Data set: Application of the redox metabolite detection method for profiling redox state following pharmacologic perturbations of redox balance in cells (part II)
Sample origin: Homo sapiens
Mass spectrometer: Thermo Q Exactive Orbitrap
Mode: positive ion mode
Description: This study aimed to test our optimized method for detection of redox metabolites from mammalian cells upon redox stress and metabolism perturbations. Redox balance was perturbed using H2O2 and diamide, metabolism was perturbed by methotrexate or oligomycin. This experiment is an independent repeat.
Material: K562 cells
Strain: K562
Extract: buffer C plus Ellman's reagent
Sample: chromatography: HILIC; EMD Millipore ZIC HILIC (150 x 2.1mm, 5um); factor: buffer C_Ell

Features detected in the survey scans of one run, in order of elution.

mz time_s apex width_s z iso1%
187.060 172 1.2e5 9 - -
128.953 172 1.2e5 30 - -
251.185 172 1.2e5 32 - -
480.047 172 1.1e5 13 - -
759.901 172 7.3e4 9 - -
459.415 172 6.8e4 11 - -
261.242 172 6.5e4 13 - -
314.180 174 4.3e5 26 - -
432.387 174 1.2e5 30 - -
477.151 174 1.0e5 30 - -
425.137 176 1.2e6 24 1 21
180.065 176 1.0e6 15 - -
155.081 176 7.7e5 17 - -
178.122 176 4.2e5 69 - -
275.105 176 3.1e5 13 - -
197.015 176 2.8e5 11 - -
250.050 176 2.2e5 41 - -
194.085 176 1.9e5 9 - -
219.174 176 1.7e5 43 - -
183.078 176 1.7e5 45 - -
284.934 176 1.1e5 26 - -
171.149 178 1.0e6 120 - -
79.013 178 9.5e5 6 - -
174.055 178 8.1e5 15 - -
268.960 178 7.5e5 41 - -
234.077 178 7.4e5 60 - -
79.028 178 7.0e5 11 - -
105.033 178 5.2e5 9 - -
212.992 178 4.9e5 13 - -
331.001 178 4.4e5 169 - -
79.012 178 4.4e5 13 - -
172.115 178 4.2e5 148 - -
448.363 178 3.7e5 60 - -
79.006 178 3.7e5 11 - -
83.060 178 3.6e5 9 - -
79.037 178 3.4e5 17 - -
217.014 178 3.3e5 11 - -
420.318 178 3.0e5 37 - -
560.470 178 2.5e5 45 - -
514.931 178 2.1e5 26 - -
